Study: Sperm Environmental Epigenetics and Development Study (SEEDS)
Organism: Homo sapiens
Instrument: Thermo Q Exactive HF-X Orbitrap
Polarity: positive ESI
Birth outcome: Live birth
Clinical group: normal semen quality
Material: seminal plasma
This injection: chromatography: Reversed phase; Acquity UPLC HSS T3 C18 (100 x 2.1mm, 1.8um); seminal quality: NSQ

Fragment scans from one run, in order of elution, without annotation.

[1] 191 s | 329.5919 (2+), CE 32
mz,intensity
448.090,176
410.108,145
329.594,222
307.083,238
306.601,148
278.078,155
187.070,166
159.077,398
141.066,313
130.050,461
102.055,999
86.097,578
84.044,819
72.080,152

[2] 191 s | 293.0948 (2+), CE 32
mz,intensity
284.584,528
284.090,684
270.583,783
264.962,957
261.580,536
246.953,616
202.965,829
173.129,469
132.958,667
130.980,544
102.055,487
90.948,549
86.097,479
84.044,999

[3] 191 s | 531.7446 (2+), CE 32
mz,intensity
572.280,25
531.745,999
522.737,25
509.744,22
230.636,39
175.119,87
171.078,27
166.115,37
153.066,22
129.066,29
126.055,27
112.087,41
102.055,20
84.045,23

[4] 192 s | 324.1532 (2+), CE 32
mz,intensity
434.208,126
433.205,681
187.108,999
148.061,123
142.086,126
130.050,121
129.102,145
127.087,164
112.087,93
102.055,167
88.040,186
84.044,165
72.081,537
70.065,148

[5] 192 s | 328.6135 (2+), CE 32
mz,intensity
543.144,199
397.071,90
328.613,533
325.083,106
320.102,164
306.102,288
272.072,250
249.563,116
239.035,102
195.044,94
102.055,157
98.984,104
86.096,999
84.044,158

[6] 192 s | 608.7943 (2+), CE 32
mz,intensity
618.320,48
608.795,999
600.282,48
419.225,49
240.136,71
234.108,128
217.082,49
186.124,77
147.077,131
130.050,121
129.102,450
102.055,131
84.081,189
84.044,82

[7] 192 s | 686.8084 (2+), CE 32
mz,intensity
946.420,121
703.334,121
686.810,999
678.297,198
677.808,147
630.286,129
629.785,242
445.240,249
265.081,113
261.157,98
212.103,190
195.076,166
186.124,140
129.102,423

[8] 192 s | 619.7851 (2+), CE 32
mz,intensity
768.399,27
640.305,67
619.786,999
611.275,45
610.780,37
441.210,25
407.201,23
256.091,38
240.135,23
147.077,49
140.070,26
130.050,54
129.102,114
102.055,77

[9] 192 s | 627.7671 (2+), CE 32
mz,intensity
627.768,999
619.749,39
619.257,107
618.761,62
606.255,51
605.756,112
597.243,32
563.737,40
511.218,52
489.203,44
392.686,58
384.167,32
276.134,43
129.102,57

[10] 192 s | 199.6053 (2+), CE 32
mz,intensity
269.160,175
250.120,194
191.092,562
184.969,386
183.913,228
171.088,515
168.975,147
168.090,265
156.078,999
130.050,221
110.072,435
86.060,338
84.045,709
74.096,242

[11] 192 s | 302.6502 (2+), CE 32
mz,intensity
505.226,278
487.211,174
328.199,114
311.171,294
259.092,186
241.080,130
156.040,222
148.061,181
130.049,209
115.086,165
102.055,325
84.044,395
72.081,999
70.065,206

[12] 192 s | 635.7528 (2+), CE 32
mz,intensity
635.755,999
627.248,276
626.749,534
614.240,166
613.740,336
604.738,162
585.238,134
584.741,371
584.241,730
575.737,131
575.235,248
562.723,221
562.227,320
129.102,439

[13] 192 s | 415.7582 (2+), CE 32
mz,intensity
589.331,110
490.263,84
419.227,54
415.759,547
407.250,72
257.159,53
234.109,57
197.166,74
186.124,218
147.076,68
129.102,999
101.107,58
86.096,70
84.081,681

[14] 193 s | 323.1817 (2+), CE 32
mz,intensity
546.287,218
308.902,87
276.873,49
275.171,135
258.865,104
218.868,96
129.103,586
110.071,56
86.096,62
84.081,181
84.044,84
72.081,999
65.171,44
55.055,90

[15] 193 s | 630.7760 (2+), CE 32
mz,intensity
1239.553,26
1238.584,38
1110.484,19
768.406,20
630.776,999
622.751,31
622.260,94
621.757,69
621.262,25
613.244,23
612.745,36
566.746,45
129.102,47
129.066,69

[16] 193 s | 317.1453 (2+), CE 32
mz,intensity
520.205,400
405.173,193
299.198,98
290.148,337
185.057,83
175.119,296
159.114,141
158.092,103
129.103,240
86.096,999
84.081,171
84.044,96
72.081,145
70.065,145

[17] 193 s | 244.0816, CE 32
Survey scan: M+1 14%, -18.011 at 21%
mz,intensity
244.079,999
230.001,43
229.928,73
226.072,460
185.909,94
181.914,34
142.049,37
120.081,49
119.034,39
91.039,44
86.097,36
70.065,341
61.028,35

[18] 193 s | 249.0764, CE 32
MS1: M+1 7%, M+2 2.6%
mz,intensity
249.077,999
231.064,47
213.055,12
130.050,21
120.082,45

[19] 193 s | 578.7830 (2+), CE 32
mz,intensity
578.778,999
560.264,623
416.216,438
399.185,354
353.182,347
299.132,434
230.114,752
212.102,345
195.080,463
187.108,330
159.113,473
138.056,332
110.071,794
84.045,372

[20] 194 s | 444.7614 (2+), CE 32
mz,intensity
647.336,128
548.268,71
444.761,867
436.249,111
234.109,74
197.165,69
186.124,176
185.164,57
147.076,88
130.050,61
129.102,999
86.096,68
84.081,734
72.080,55

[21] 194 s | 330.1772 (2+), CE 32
mz,intensity
496.252,277
468.256,219
383.167,617
321.670,413
321.172,999
257.142,158
147.076,352
130.050,622
112.086,137
102.055,324
101.071,280
86.097,414
84.044,917
70.065,136

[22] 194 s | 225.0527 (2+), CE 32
mz,intensity
229.005,130
227.041,999
211.004,31
209.032,70
207.033,70

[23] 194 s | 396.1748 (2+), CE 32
mz,intensity
577.248,374
373.175,291
355.159,301
256.130,242
240.136,223
187.107,999
129.103,584
110.072,332
102.055,292
88.040,296
84.081,268
84.044,500
72.081,604
70.065,221

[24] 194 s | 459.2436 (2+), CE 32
mz,intensity
661.313,218
459.246,999
450.731,396
373.172,189
355.161,251
262.140,226
259.092,205
240.134,220
130.050,207
129.102,599
102.055,499
84.081,233
84.045,513
72.081,308

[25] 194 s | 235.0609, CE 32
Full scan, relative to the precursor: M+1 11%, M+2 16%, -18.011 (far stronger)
mz,intensity
235.058,999
220.981,70
220.907,71
217.047,50
216.990,87
207.054,76
204.983,100
190.970,79
189.045,97
110.070,112
102.055,57
72.081,76

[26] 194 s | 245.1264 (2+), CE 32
mz,intensity
273.137,181
251.150,603
234.126,235
218.870,183
183.912,396
166.062,315
136.076,999
132.066,185
120.081,197
113.035,757
110.071,926
104.107,416
86.096,676
76.040,361

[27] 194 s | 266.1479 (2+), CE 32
mz,intensity
317.193,63
249.124,52
187.107,59
136.075,50
120.081,999
110.072,49

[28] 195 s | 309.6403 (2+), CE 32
mz,intensity
213.123,999
195.113,191
167.117,46
126.055,182
116.071,156
98.060,85
70.065,351

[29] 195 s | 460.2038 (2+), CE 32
mz,intensity
661.316,311
460.204,417
373.172,350
355.161,462
262.140,446
259.092,374
240.134,345
239.150,211
130.050,390
129.102,999
102.055,855
84.081,315
84.045,685
72.081,457

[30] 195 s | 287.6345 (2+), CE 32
mz,intensity
332.172,200
304.178,118
265.640,124
257.628,144
257.126,559
195.115,229
182.081,232
166.589,104
165.055,246
152.592,498
136.076,999
110.096,177
110.071,445
84.081,106

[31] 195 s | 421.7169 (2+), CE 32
mz,intensity
705.361,68
590.342,79
577.266,59
462.247,68
421.717,835
358.170,56
357.670,190
253.094,140
181.108,48
129.102,57
110.071,999
84.081,58
83.061,40
70.065,37

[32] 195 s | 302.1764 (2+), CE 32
mz,intensity
456.215,198
455.217,159
388.183,89
293.667,121
293.171,512
284.050,157
270.662,117
262.151,94
184.108,108
132.101,111
129.103,541
86.096,999
84.081,193
84.044,273

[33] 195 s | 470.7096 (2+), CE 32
mz,intensity
827.330,154
683.298,165
584.241,184
470.711,430
462.192,264
406.673,336
244.092,157
213.099,282
130.050,155
129.102,176
110.072,386
102.055,284
86.097,999
84.044,368

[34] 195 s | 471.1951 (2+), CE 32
mz,intensity
683.298,205
584.241,159
471.197,934
462.189,210
406.675,336
397.666,181
244.093,171
213.099,274
130.050,212
129.102,260
110.072,363
102.055,381
86.097,999
84.044,420

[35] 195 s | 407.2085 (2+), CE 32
mz,intensity
504.579,164
504.246,222
407.208,290
378.687,138
378.437,173
213.098,139
129.102,398
110.071,432
105.066,162
86.097,813
84.081,307
84.045,257
70.065,999
60.045,138

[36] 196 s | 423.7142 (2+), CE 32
mz,intensity
452.220,175
423.714,444
415.186,131
414.702,100
395.205,84
304.161,122
295.148,96
284.136,133
147.077,210
130.051,148
129.103,78
110.071,999
86.097,245
84.044,174

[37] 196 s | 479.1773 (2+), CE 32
mz,intensity
479.178,999
470.669,175
470.170,260
414.657,289
412.657,166
405.649,147
350.136,131
348.139,123
283.617,145
241.082,136
226.103,128
102.055,171
84.081,110
84.044,218

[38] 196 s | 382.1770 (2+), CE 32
mz,intensity
650.235,124
129.102,630
102.823,123
86.097,999
84.081,250
84.045,171

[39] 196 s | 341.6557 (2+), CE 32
mz,intensity
666.552,262
540.686,302
323.162,480
252.486,288
226.046,999
148.760,243
136.077,806
133.061,257
129.102,509
110.072,292
84.081,594
84.045,551
70.065,272
70.029,251

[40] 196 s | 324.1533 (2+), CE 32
mz,intensity
434.209,98
433.203,672
415.198,88
215.104,113
187.108,999
142.086,138
130.049,134
127.087,151
112.087,113
102.055,171
88.039,187
84.044,220
72.081,291
70.065,176

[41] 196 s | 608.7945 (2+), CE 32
mz,intensity
608.794,999
404.564,61
241.077,74
234.107,110
193.377,55
147.077,88
140.069,62
130.049,124
129.102,450
110.072,57
102.055,131
84.081,163
84.044,126

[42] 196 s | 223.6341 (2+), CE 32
mz,intensity
375.223,65
357.212,59
262.139,48
244.128,109
227.022,261
226.119,130
226.043,744
210.013,51
209.012,238
208.033,191
207.032,999
198.123,96
129.102,450
84.081,106

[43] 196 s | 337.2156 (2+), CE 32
mz,intensity
545.328,140
432.244,137
337.217,428
328.703,316
315.167,143
204.134,319
197.166,107
185.164,100
130.086,106
130.050,91
129.102,543
86.096,87
84.081,999
72.081,112

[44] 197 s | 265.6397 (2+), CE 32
mz,intensity
332.174,232
304.174,124
283.031,130
265.643,171
257.627,126
257.127,484
222.088,125
195.115,199
182.081,215
165.054,219
152.592,505
136.076,999
110.097,201
110.072,440

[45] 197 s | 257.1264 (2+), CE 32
mz,intensity
332.175,204
304.178,144
242.929,207
195.114,334
182.082,144
167.118,117
166.589,138
165.055,227
162.899,97
152.592,636
136.076,999
116.071,97
110.097,175
110.071,435

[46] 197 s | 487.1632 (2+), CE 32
mz,intensity
444.971,77
444.459,116
335.119,108
290.164,83
195.088,77
143.118,197
129.102,412
110.072,999
106.050,115
105.066,98
102.055,103
86.096,268
84.081,321
84.045,219

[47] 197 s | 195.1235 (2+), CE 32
mz,intensity
260.197,56
257.161,61
240.134,166
222.124,79
163.115,124
149.961,89
130.106,57
129.102,999
106.573,55
105.935,46
86.096,663
84.081,304
84.044,308
69.070,88

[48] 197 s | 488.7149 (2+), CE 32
mz,intensity
661.316,411
488.714,324
262.140,346
261.119,341
240.135,268
201.123,490
187.072,606
159.077,379
141.066,358
130.050,348
129.103,999
110.071,405
84.081,444
84.045,518

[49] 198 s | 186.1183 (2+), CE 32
mz,intensity
257.159,38
240.135,99
222.124,61
132.102,33
130.106,40
129.102,999
126.055,100
120.571,32
106.574,68
86.096,561
84.081,313
84.045,322
69.070,58

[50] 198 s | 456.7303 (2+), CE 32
mz,intensity
757.389,95
729.387,60
644.292,50
516.242,58
456.730,999
447.721,52
341.685,83
231.098,76
203.104,124
156.077,633
110.071,532
86.096,67
84.045,58
74.060,127

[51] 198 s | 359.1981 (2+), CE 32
mz,intensity
359.198,999
350.690,80
350.193,262
303.155,84
302.656,279
293.651,94
287.678,34
287.177,141
230.635,100
175.119,44
127.039,39
86.096,83
84.045,42
70.065,59

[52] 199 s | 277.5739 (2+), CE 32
mz,intensity
277.574,999
269.050,134
261.087,637
255.072,204
254.571,695
248.992,165
219.085,310
205.003,150
191.082,172
143.002,202
130.050,126
124.991,270
102.055,447
84.045,747

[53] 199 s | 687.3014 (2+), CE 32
mz,intensity
687.310,999
678.300,130
532.270,123
445.244,259
212.106,130
195.078,148
186.126,120
133.985,94
129.102,403
101.395,95

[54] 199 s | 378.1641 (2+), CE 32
mz,intensity
361.667,160
350.042,178
253.093,246
251.103,186
136.074,999
129.102,611
119.049,204
116.070,166
110.071,694
88.039,219
84.081,351
84.045,857
70.065,579
70.029,625

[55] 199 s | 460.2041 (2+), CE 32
mz,intensity
661.327,321
460.206,482
373.172,379
372.192,210
355.162,396
262.139,420
259.093,363
240.136,396
130.049,343
129.102,999
102.055,787
84.081,409
84.044,705
72.081,533

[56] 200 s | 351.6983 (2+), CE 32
mz,intensity
351.698,999
343.187,95
342.692,93
313.169,90
295.657,91
295.156,406
287.180,102
286.646,79
286.151,98
222.656,101
102.055,122
86.096,117
84.044,242
70.065,134

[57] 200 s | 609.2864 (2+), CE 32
mz,intensity
670.293,53
619.306,60
609.286,999
548.268,49
240.135,65
234.109,92
217.081,44
186.123,62
147.077,104
130.050,105
129.102,464
102.055,105
84.081,176
84.045,72

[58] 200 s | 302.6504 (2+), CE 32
mz,intensity
439.229,422
376.186,261
358.173,368
229.128,95
211.107,105
184.113,100
183.113,999
148.061,117
130.050,227
115.087,252
102.055,500
84.045,655
72.081,386
70.065,281

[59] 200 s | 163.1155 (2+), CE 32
mz,intensity
149.961,202
131.049,186
129.102,68
123.945,348
118.942,63
105.935,999
103.054,209
102.969,126
90.948,135
89.940,94
84.960,489
72.937,156
71.929,165
55.935,184

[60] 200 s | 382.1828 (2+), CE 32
mz,intensity
550.268,58
549.264,356
462.221,54
216.098,107
215.103,121
188.111,77
187.108,999
142.085,106
127.087,107
123.421,50
115.088,51
105.066,67
86.097,56
72.081,186
